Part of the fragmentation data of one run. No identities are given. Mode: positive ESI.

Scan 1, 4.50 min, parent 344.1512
         m/z         相対強度
    132.0559           47
    136.9958           45
    149.8081           43
    176.0874           73
    176.9389           43
    184.0444           48
    185.8078           50
    187.9736           47
    193.9389           42
    201.0628           43
    204.0683           49
    207.0874           45
    210.0716           47
    227.0716           54
    241.0721           52
    243.0524           44
    245.1653           60
    254.0862          100
    255.2073           45
    256.0620           46
    266.0478           44
    272.0645           46
    281.0807           88
    284.1100           66
    292.0026           43
    296.1112           77
    298.1249           56
    299.0851           44

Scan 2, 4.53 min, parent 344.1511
         m/z         相対強度
    127.1281           38
    133.0522           66
    157.0308           41
    170.0445           45
    180.8521           41
    182.9781           38
    199.0331           64
    205.0703           41
    206.0806           42
    215.0621           39
    218.7672           38
    223.0715           53
    227.0645           67
    230.8158           41
    237.0562           64
    249.0542           46
    250.0572           38
    269.0880           45
    270.0427           40
    270.1343           42
    273.0765           49
    286.1050           41
    296.0977           41
    297.0784           78
    299.0817           41
    312.0617           44
    314.1079          100
    328.1330           46

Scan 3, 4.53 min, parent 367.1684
         m/z         相対強度
     95.1098           11
    108.8913           15
    118.0743           10
    120.0434          100
    121.0257           15
    121.0471           30
    122.0336           16
    126.0666           10
    148.0423           16
    149.0563           11
    161.9699           11
    162.0550           85
    163.0558           23
    169.0494           11
    172.9376           13
    174.0754           16
    179.9859           12
    189.0987           27
    194.0304           17
    204.0682           14
    222.0708           10
    223.0566           11
    247.0637           16
    265.0035           13
    267.0935           15
    313.1949           15
    327.2336           16
    331.8764           12

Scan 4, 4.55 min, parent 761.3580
         m/z         相対強度
    120.0462            8
    162.0546          100
    163.0583           17
    220.1326            5
    338.1437            5
    381.1796           54
    382.1907           14
    383.1858            5
    403.1571            5

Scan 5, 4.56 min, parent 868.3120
         m/z         相対強度
    107.9666           23
    215.0417           10
    220.9305           10
    231.2031           10
    351.9976           13
    368.8689            9
    376.8896            9
    386.8970           10
    389.1588           11
    395.9931           10
    402.1558           10
    402.7587            8
    403.1664          100
    404.1661           47
    404.7383           10
    406.1851            9
    421.1689           10
    440.4989            9
    487.0768           10
    487.1326           10
    487.2512           12
    488.1514           16
    489.1367           18
    489.2082           12
    490.0978           17
    490.1581           14
    504.1379           10
    514.1300           10

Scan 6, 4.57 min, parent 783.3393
         m/z         相対強度
    400.1533           11
    400.6586            5
    401.1526            5
    403.1656          100
    404.1656           26
    405.1738            6
    421.1757           11
    422.1866            5

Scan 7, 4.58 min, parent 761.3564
         m/z         相対強度
    120.0448           11
    162.0554          100
    163.0587           13
    381.1817           83
    382.1896           25
    383.1872            5

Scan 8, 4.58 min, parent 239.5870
         m/z         相対強度
    101.0462           36
    109.1056           43
    117.0682          100
    118.0724           66
    120.0448           75
    134.0673           42
    143.0579           35
    145.0697           40
    147.0466           55
    152.0015           42
    157.0860           47
    160.9914           40
    161.0723           36
    162.0540           36
    168.0420           42
    171.0352           46
    174.0204           33
    179.0103           40
    187.0065           33
    188.0395           52
    192.0295           49
    203.1088           46
    210.0459           35
    211.0477           36
    214.0450           33
    217.0606           49
    224.1105           37
    235.0382           36

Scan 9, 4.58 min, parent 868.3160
         m/z         相対強度
    104.9771            4
    107.9676           13
    271.2744            4
    296.0967            4
    403.1661          100
    404.1642           37
    405.1766           12
    421.1835            7
    427.6906            4
    465.1385            4
    468.3628            4
    487.1685            4
    488.1429           35
    488.9536            5
    489.1442            5

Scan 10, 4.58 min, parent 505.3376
         m/z         相対強度
    162.0589            6
    175.1145            6
    203.1059            6
    218.1234            4
    220.0176            4
    224.9154            5
    301.1580            5
    329.1829            5
    331.2102            4
    332.2144            5
    332.9621            4
    352.7613            5
    392.8947            3
    400.1632            4
    400.6651            5
    401.7853            4
    404.1665            6
    409.0628            5
    419.1251            6
    437.1393            4
    437.4596            4
    439.8147            4
    440.0861            4
    464.4428            5
    465.1336            6
    482.1297            4
    502.5490            4
    505.3338          100

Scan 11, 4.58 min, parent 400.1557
         m/z         相対強度
    105.0689           11
    111.1420           12
    120.0466           48
    122.0281           11
    129.0769           11
    146.0581           11
    146.0715           11
    155.8362           11
    161.0748           13
    162.0538          100
    163.0535           17
    171.0273           13
    172.0361           11
    175.0759           16
    179.0156           11
    185.0628           11
    192.0315           11
    202.0181           11
    203.1045           17
    211.0621           11
    213.0390           11
    218.0323           12
    219.0679           23
    220.1298           12
    226.0574           10
    228.0387           12
    228.0722           11
    250.0861           11

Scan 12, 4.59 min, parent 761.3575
         m/z         相対強度
    120.0447            8
    121.0298            8
    162.0553          100
    163.0592           11
    220.1345            4
    381.1809           62
    382.1845           15
    403.1647            6

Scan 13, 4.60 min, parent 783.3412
         m/z         相対強度
    162.0534            6
    400.6577            7
    402.4874            5
    403.1627          100
    404.1656           33
    404.2242            4
    405.1696           11
    421.1772            9

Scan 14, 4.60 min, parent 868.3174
         m/z         相対強度
    107.9704            5
    141.9340            5
    146.0682            5
    162.0562            4
    180.8255            5
    194.0861            7
    226.9498            4
    247.1516            5
    272.9453            5
    283.3210            6
    323.3607            5
    332.9799            5
    340.9481            5
    403.1629          100
    404.1686           23
    405.1643            6
    421.1734            5
    443.1683            5
    462.6512            6
    488.1417           30
    489.1369            9
    491.0900            5
    491.1694            6
    498.6833            5
    540.1523            4
    597.2078            5
    643.2373            5
    849.0103            5

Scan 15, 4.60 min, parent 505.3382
         m/z         相対強度
    103.8523            4
    108.0064            5
    139.0747            4
    158.8318            6
    162.0504            4
    184.1135            5
    203.1171            6
    222.1215            5
    266.2104            5
    273.1624            4
    278.0824            5
    297.1096            4
    340.8305            5
    346.9832            4
    359.3218            6
    361.3960            4
    375.1300            4
    394.8377            4
    404.1622            4
    404.7746            4
    408.0768            4
    419.1146            4
    456.1415            4
    465.1485            4
    481.1246            4
    489.1469            4
    503.0217            4
    505.3379          100

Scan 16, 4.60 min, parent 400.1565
         m/z         相対強度
    105.0668           32
    115.0537           32
    117.0710           30
    119.0562           32
    120.0474           32
    121.0467           34
    142.0360           33
    145.0693           58
    146.0730           32
    162.0564          100
    164.0232           36
    175.0775           30
    191.0835           32
    202.0208           30
    203.1089           36
    207.0332           39
    212.0520           39
    218.0696           32
    220.1326           36
    223.0390           30
    235.0383           37
    244.0512           37
    254.1118           34
    257.2433           32
    261.0432           32
    268.2765           32
    300.0604           31
    343.0424           32

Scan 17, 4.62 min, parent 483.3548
         m/z         相対強度
    105.0219           36
    117.0731           43
    126.0893          100
    127.8924           36
    158.1503           46
    163.0382           58
    175.1117           36
    191.9182           49
    203.1029           50
    204.9337           32
    220.9365           41
    231.0338           35
    260.0858           36
    267.0521           45
    271.0906           44
    274.0051           36
    289.8539           48
    319.0125           57
    331.1339           48
    344.1454           45
    346.9239           60
    357.0015           41
    357.0782           43
    390.9557           39
    403.1584           32
    443.1472           31
    455.1479           44
    463.9963           42

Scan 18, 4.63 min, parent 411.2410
         m/z         相対強度
    107.0733           21
    119.1496           18
    120.0837           19
    120.9399           20
    122.0959          100
    123.0989           17
    127.0523           19
    141.0661           21
    158.1004           23
    159.1028           16
    162.0562           21
    164.1073           20
    169.0659           46
    175.1214           17
    176.1246           21
    193.1365           16
    219.1115           53
    226.0183           22
    237.0349           26
    254.0705           16
    267.0326           20
    267.0912           21
    293.9174           19
    310.0997           16
    311.1029           16
    322.0449           21
    323.2175           17
    356.0281           19

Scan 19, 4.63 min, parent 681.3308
         m/z         相対強度
    158.9648           26
    232.9497           33
    251.0909           24
    255.9330           32
    277.8534           31
    301.1423          100
    302.1567           26
    320.8994           32
    322.8669           32
    361.0555           31
    394.8456           32
    403.1465           26
    403.1794           32
    403.2344           24
    405.1751           24
    412.0587           30
    412.8510           26
    420.4765           34
    434.2350           26
    457.0941           26
    475.0278           34
    488.1525           25
    510.9851           22
    545.1176           29
    550.0731           24
    555.8203           32
    632.0799           20
    650.7042           26

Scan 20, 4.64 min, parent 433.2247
         m/z         相対強度
    120.0421           24
    125.0989           20
    138.0300           24
    158.0653           23
    160.0914           29
    160.1314           17
    179.9675           18
    203.1172           23
    215.1130           35
    216.1096           24
    216.1291           44
    217.0515           25
    218.0617           18
    219.0621           26
    232.2760           21
    241.0929           41
    244.8418           29
    272.0716           17
    286.3481           20
    322.7528           18
    333.3616           30
    356.9003           17
    372.0259           22
    377.0795           21
    377.1568           17
    380.2942           22
    431.2143           23
    433.2238          100

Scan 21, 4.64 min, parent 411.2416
         m/z         相対強度
    105.0689           15
    122.0978          100
    123.0944           17
    127.0476           18
    135.9541           14
    146.0946           34
    164.1054           19
    169.0652           17
    170.0604           14
    175.1145           12
    177.1113           13
    188.1104           16
    193.1322           27
    202.1002           17
    219.1137           44
    220.1236           14
    224.0777           13
    247.0829           16
    258.0870           20
    261.0659           15
    270.1184           16
    273.0080           18
    317.0429           18
    317.3691           15
    323.2106           15
    332.0910           15
    333.0565           24
    397.0479           15

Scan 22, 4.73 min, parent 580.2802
         m/z         相対強度
    130.0781           25
    131.0766           22
    138.0672           22
    144.9565           19
    147.0391           18
    158.9597           22
    159.0789           20
    189.0942           20
    217.1205           42
    218.1290           48
    236.0889           19
    250.1832           28
    270.0003           22
    297.1025           16
    344.2486           22
    356.1744           18
    371.0854           34
    391.2822           18
    404.2900           24
    412.1191           16
    413.8503           27
    437.1135           21
    480.9890           25
    511.5924           19
    558.5637           20
    577.3079           16
    578.7147           17
    580.2867          100

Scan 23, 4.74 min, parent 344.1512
         m/z         相対強度
    148.0715           50
    173.0529           56
    188.0801           55
    189.9408           50
    209.0627           49
    214.0680           47
    215.0680           62
    223.0759           61
    228.0725           50
    238.0546           47
    243.0695           46
    251.0762           47
    254.0829           70
    264.1065           52
    268.1003           88
    269.0769          100
    271.0610           50
    282.0725           48
    286.0857           66
    286.1099           80
    287.1028           46
    288.1052           46
    296.1000           78
    297.0772           46
    298.1017           56
    299.1335           49
    314.0950           48
    328.1164           52

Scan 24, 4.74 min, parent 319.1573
         m/z         相対強度
    117.0533           35
    117.0671           32
    118.0631           68
    130.0666           69
    132.0473           46
    132.0785           65
    134.9442           26
    142.0677           40
    143.9662           34
    144.0810           75
    145.0850           32
    149.0588           33
    154.0702           32
    155.0627           37
    157.0785           28
    157.8775           28
    158.0840           64
    159.0916           24
    160.0959           34
    170.0627           46
    171.0926          100
    181.0744           36
    198.1014           48
    199.1062           31
    230.8945           29
    235.1161           34
    236.1287           26
    237.1115           24

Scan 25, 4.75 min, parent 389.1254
         m/z         相対強度
    125.0631           28
    130.1553           24
    168.0598           25
    183.9514           22
    187.1396           28
    225.9912           28
    226.0815           23
    229.0474           30
    236.0796           23
    239.0677           22
    240.0843           23
    253.0531           24
    255.0695           28
    267.0847           24
    269.0797           25
    282.0511           41
    283.1064           24
    285.0721          100
    288.0506           24
    290.0301           24
    295.1046           27
    300.0963           52
    303.9062           34
    307.0381           36
    307.0683           25
    311.0851           32
    312.0952           37
    328.0988           31

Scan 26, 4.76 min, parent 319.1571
         m/z         相対強度
     96.8824           21
    108.9349           23
    115.0560           21
    117.0631           20
    118.0643           29
    128.0521           19
    130.0654           66
    131.0755           67
    132.0803           53
    133.0894           23
    143.0705           30
    144.0795           64
    145.0820           22
    154.0701           18
    156.0797           21
    158.0831          100
    159.0901           24
    169.0830           19
    170.0587           26
    170.0886           17
    171.0945           46
    172.0932           19
    198.0976           27
    215.0153           18
    226.9465           23
    235.1203           17
    245.1279           16
    263.1114           19

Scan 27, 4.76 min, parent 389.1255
         m/z         相対強度
    147.9551           37
    152.0674           49
    180.9752           46
    190.0751           46
    201.0571           37
    209.0466           42
    213.0586           41
    214.0679           39
    216.7846           40
    229.0803           36
    234.1113           43
    249.0448           41
    269.0800           73
    280.1869           38
    283.0794           38
    284.0312           40
    285.0778           72
    289.0206           43
    299.0506           39
    300.0969          100
    301.1158           39
    305.1737           40
    306.3466           36
    311.0941           48
    314.0724           37
    328.1010           87
    332.0468           36
    333.9572           39

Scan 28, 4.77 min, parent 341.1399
         m/z         相対強度
    135.0089           53
    138.0507           53
    146.0680           49
    182.1068           45
    184.0566           41
    188.0554           45
    191.0835           44
    204.9505           53
    210.0681           42
    215.1817           42
    216.0746           47
    218.0818           43
    226.0631           43
    235.0807           60
    241.0905           40
    252.1008           40
    253.0875           40
    254.0766           40
    255.0468           41
    267.0616           41
    281.0838          100
    286.0853           43
    287.9625           41
    295.1296           60
    297.1092           55
    298.1461           46
    300.1324           54
    327.1003           50

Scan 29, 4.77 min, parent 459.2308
         m/z         相対強度
    119.0492            8
    120.0288            8
    123.0479            9
    131.0468            8
    137.0633            8
    149.0538           10
    177.0904            8
    212.1386           10
    226.1108            8
    237.0745           10
    240.1582            9
    255.1182            9
    255.1595           11
    265.0747            8
    273.0699           11
    281.1705            9
    283.1442           10
    284.1486           13
    295.1440           14
    302.1702            9
    303.1396            8
    306.8902            9
    380.1304           10
    389.0411            8
    401.0666            8
    431.2119           10
    454.2021            8
    459.2269          100

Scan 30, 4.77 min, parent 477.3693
         m/z         相対強度
    106.0379           21
    109.9907           29
    120.0440           35
    140.9586           33
    149.0563           25
    193.1663           43
    202.0800           27
    203.1163           35
    204.1051           25
    209.9960           33
    220.9333           29
    230.9337           32
    236.1346           31
    236.1652           24
    246.8948           24
    250.1763          100
    251.1887           69
    255.1150           22
    256.1269           23
    271.1132           24
    319.1615           28
    330.1021           35
    342.2351           25
    369.4192           27
    374.0047           31
    378.1152           25
    391.1874           26
    450.9951           24

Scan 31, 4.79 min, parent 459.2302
         m/z         相対強度
    149.0588           12
    163.0381           16
    177.0910           24
    179.0074           11
    186.0549           13
    189.1982           16
    192.1140           11
    203.1000           13
    212.0925           12
    218.0648           13
    240.1160           12
    240.1615           19
    256.0889           11
    266.1454           13
    267.0228           11
    268.8863           14
    279.1387           15
    281.1257           13
    295.1425           52
    296.1551           14
    297.1575           14
    333.0379           14
    335.8661           13
    338.4095           15
    341.0141           15
    347.1685           14
    426.8260           13
    459.2280          100

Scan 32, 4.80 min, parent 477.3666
         m/z         相対強度
    107.0879           12
    144.1812           10
    157.0683           12
    163.0458           12
    186.9246           12
    197.1117            9
    224.8945            9
    228.1897           10
    250.1799          100
    250.9079            8
    251.1857           26
    252.1452            5
    252.1800            9
    252.2179            5
    252.9391            7
    257.9779            9
    259.9477            9
    266.9772           11
    276.0217            8
    277.9462            8
    312.8394           13
    369.0371           10
    374.1821            7
    400.2065            6
    436.0490           13
    440.8123            5
    460.3549            9
    469.1163            7

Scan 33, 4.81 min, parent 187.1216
         m/z         相対強度
    103.0406           74
    105.1280           38
    111.0538           59
    111.9933           12
    120.0682           44
    132.0880           57
    133.0723           66
    134.0948           49
    137.9877           38
    138.1725           76
    145.0740           59
    146.0778           50
    147.0950           65
    147.8948           21
    148.0933           68
    161.1079          100
    162.1018           76
    167.7994           28
    173.1027           74
    174.1150           57

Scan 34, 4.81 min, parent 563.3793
         m/z         相対強度
    133.0964            2
    162.9366            2
    213.1751            2
    235.0138            3
    235.8353            3
    237.0840            2
    239.0801            2
    250.1812            3
    272.2519            2
    282.8755            2
    284.1523            2
    303.8335            3
    314.1257            3
    314.1716            2
    340.8525            3
    346.1088            3
    383.2727            2
    385.0789            2
    387.2378            3
    430.4151            3
    442.3474            2
    478.2432            2
    507.0829            3
    509.2904            2
    521.0763            2
    546.7546            2
    561.4464            2
    563.3782          100

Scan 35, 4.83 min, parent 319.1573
         m/z         相対強度
    105.0687           12
    112.0543           14
    115.0507           27
    117.0580           32
    118.0627           24
    123.9305           13
    130.0009           14
    130.0650          100
    131.0674           12
    132.0456           24
    132.0788           34
    142.0644           39
    143.0732           32
    144.0806           84
    145.0831           12
    146.0635           13
    154.0719           15
    155.0676           43
    156.0732           21
    157.0771           26
    158.0831           93
    170.0566           42
    171.0915           99
    172.0944           13
    181.0743           13
    198.1022           45
    199.1042           22
    235.1236           13

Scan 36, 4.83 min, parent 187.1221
         m/z         相対強度
     95.0594           15
     96.0809           15
     99.9666           12
    102.0469           16
    105.9252           21
    107.0769           25
    115.9344           18
    117.0321           19
    120.0659           13
    121.0843           19
    122.0961           15
    132.0757           15
    134.1016           30
    135.0968           11
    139.9703           18
    147.0535           13
    147.0946           14
    148.1086           19
    149.0952           16
    160.8624           14
    161.1062          100
    169.0779           15
    171.0973           21
    173.1104           16
    175.0010           15
    179.0339           12
    182.2143           13
    187.1232           36

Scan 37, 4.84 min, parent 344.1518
         m/z         相対強度
     96.0965           22
    136.1282           26
    146.0656           22
    165.1082           25
    174.0675           25
    178.0605           21
    183.1733           21
    197.0920           22
    214.1000           23
    217.0514           25
    219.0764           23
    220.0674           21
    237.0867           22
    240.2333          100
    241.0813           26
    241.2397           33
    243.0694           23
    244.0727           22
    253.0916           22
    254.0499           34
    258.0428           26
    266.0965           23
    272.1039           23
    277.0873           29
    279.0687           48
    286.0969           35
    296.1035           63
    297.0733           37

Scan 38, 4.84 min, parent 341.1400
         m/z         相対強度
    116.0566           29
    163.0660           29
    165.0749           30
    183.1693           32
    190.0752           36
    191.0877           33
    193.1028           36
    195.0547           38
    200.1353           29
    216.0527           38
    226.0650           53
    227.0815           34
    238.0654           27
    240.0842           30
    240.1613           36
    240.2322          100
    241.0566           32
    241.2421           32
    242.0867           27
    252.0851           37
    254.1052           31
    257.0426           27
    265.1072           37
    283.1063           29
    284.1051           30
    297.0822           35
    299.1058           31
    305.8730           27

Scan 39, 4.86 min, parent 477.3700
         m/z         相対強度
    107.9753           15
    110.9027           13
    141.0934           15
    153.0435           15
    156.9460           14
    158.9245           14
    209.0196           21
    249.8780            4
    250.1760          100
    250.2273            4
    251.1802           33
    256.1398           15
    295.0956           13
    338.1386           12
    347.1099            8
    364.9687            6
    385.1880           11
    386.8460           11
    419.3629            9
    430.2787           10
    437.1925           13
    475.2748           12
    475.3312           13

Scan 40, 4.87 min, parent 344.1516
         m/z         相対強度
    128.0679           35
    136.0563           30
    142.0739           32
    152.0685           30
    183.1757           34
    199.0669           28
    206.9157           27
    207.0045           29
    207.0789           40
    223.0745           32
    226.0630           31
    228.0334           28
    228.0905           31
    233.0650           36
    238.0993           35
    240.2355          100
    241.2299           29
    243.0934           34
    254.2608           33
    264.1036           29
    266.0967           28
    270.1239           29
    278.1087           34
    280.0871           35
    286.1061           57
    294.1201           44
    296.1050           35
    300.1233           32

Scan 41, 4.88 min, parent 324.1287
         m/z         相対強度
     95.0032           21
    115.0063           30
    122.0214           38
    127.9036           37
    130.0668           34
    131.0561           30
    138.0110           29
    156.0224           21
    213.0581          100
    231.0713           61
    249.0700           24
    253.0626           20
    255.9513           15
    270.9136           32
    273.7119           17
    279.1387           17

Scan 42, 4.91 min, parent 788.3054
         m/z         相対強度
    124.0768           84
    149.0199           69
    149.9544           43
    159.0877           61
    163.0343           58
    253.8927           57
    331.0865           40
    345.8938           67
    371.1199           42
    377.9413           42
    389.1316          100
    396.1515           55
    400.1626           63
    428.8348           55
    457.8047           52
    516.1899           52
    533.1116           52
    559.8297           69
    563.9908           43
    571.0935           46
    638.8929           46
    651.2928           45
    654.1658           70
    688.0742           51
    701.9365           58
    712.6870           52
    730.1243           45
    730.2318           48

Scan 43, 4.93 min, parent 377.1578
         m/z         相対強度
    108.8687            6
    139.9611            6
    146.0581            6
    175.0615            6
    178.1618            6
    188.0231            6
    190.0873           12
    191.0282            9
    192.0675           16
    193.0810            7
    204.0124            6
    206.0274           10
    206.0780            5
    207.0345           21
    207.0771            6
    208.0426            7
    219.1829            6
    222.0608           18
    232.2912            6
    237.9704            6
    238.8865            6
    250.0548          100
    251.0575            7
    252.0600            6
    276.8427            6
    277.0687            7
    301.1441            6
    303.0675            6

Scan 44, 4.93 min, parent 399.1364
         m/z         相対強度
    128.1154           41
    155.0768           29
    158.9348           21
    158.9624           28
    163.0282           30
    234.9255           37
    248.1164           30
    300.0330           32
    303.1923           35
    305.1709           29
    320.9995           29
    326.2017           31
    354.1832           21
    369.0452           26
    372.1180           36
    373.1630           11
    380.8494           24
    399.1316          100

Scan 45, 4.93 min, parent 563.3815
         m/z         相対強度
    261.0402           12
    283.1603           15
    291.2961            9
    292.8983            9
    302.1293           15
    310.8259           15
    318.9346           12
    340.0889           19
    366.8919           13
    372.1871           20
    388.1317           13
    394.8221           13
    399.1486           16
    415.1070           14
    425.3845           10
    425.9553           13
    448.0969           15
    473.2946           13
    489.1780            6
    503.5042           12
    524.2026           13
    536.5599            6
    539.9260           16
    555.8348           10
    560.2120            8
    561.3465           50
    561.4327           19
    563.3785          100

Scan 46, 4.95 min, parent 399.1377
         m/z         相対強度
    110.9973           14
    135.8964           13
    142.8177            8
    145.0646           10
    195.9485           10
    200.8826            4
    229.0839           12
    229.9916           11
    230.9222           15
    231.0008            9
    231.9971            7
    236.0985            8
    261.0950            7
    262.1670            8
    275.1003            8
    277.8571           15
    278.0562           13
    279.1425           11
    288.9030            1
    302.0049            9
    324.0056            7
    356.1037            8
    366.1453           12
    369.0874            9
    383.1135           11
    384.8998            8
    395.1863            9
    399.1351          100

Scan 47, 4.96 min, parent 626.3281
         m/z         相対強度
    200.0288           26
    230.0519           36
    250.1650           24
    252.1488           24
    266.0874           21
    281.0678           17
    292.9052           18
    301.1650           17
    326.0293           13
    366.0653           15
    366.7358           26
    373.0978           34
    399.1372          100
    399.1775           23
    400.1505           47
    402.7834           17
    405.1356           28
    417.1494           26
    461.1119           18
    462.1171           24
    479.1210           21
    496.1202           26
    497.1162           26
    500.0849           28
    501.8356           19
    545.6948           17
    572.6558           24
    617.2277           37

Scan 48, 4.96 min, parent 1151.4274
         m/z         相対強度
    399.1360          100
    400.1372           31
    401.1368           14

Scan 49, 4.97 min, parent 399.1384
         m/z         相対強度
     98.1029            6
    154.1239            5
    171.0011            6
    176.1103            9
    185.1276            4
    212.7597            4
    212.7945            5
    221.0992            7
    221.2768            5
    222.0146            5
    224.0417            5
    230.9913           10
    242.0931            4
    249.0042            4
    251.8641            4
    272.2223            4
    284.0617            4
    295.0204            4
    296.2456            6
    338.1277            4
    340.9333            4
    343.1639            6
    353.0189            4
    354.3701            5
    383.9782            4
    385.1050            5
    396.9879            5
    399.1368          100

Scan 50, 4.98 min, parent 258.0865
         m/z         相対強度
    102.9577           49
    104.0004           49
    128.0049           48
    133.0196           58
    134.9443           61
    135.0090           51
    137.0215           73
    147.0150           46
    152.9992           62
    154.0028           48
    158.0551           53
    170.0005           50
    171.0115           50
    171.0323           47
    176.0189           62
    177.0396           60
    190.0506           51
    190.9881           74
    192.0671           53
    194.0312           53
    209.0007          100
    216.0294           49
    217.0604           47
    229.0093           58
    230.0546           62
    234.0054           54
    247.0117           66
    252.0140           51

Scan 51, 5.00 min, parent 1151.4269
         m/z         相対強度
    399.1361          100
    400.1381           28
    401.1370           10

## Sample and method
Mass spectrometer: maXis
Run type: standard
Method: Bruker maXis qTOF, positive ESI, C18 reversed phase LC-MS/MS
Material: natural product library compound MLS000737867
Title: NIH Natural Products Library
Accession: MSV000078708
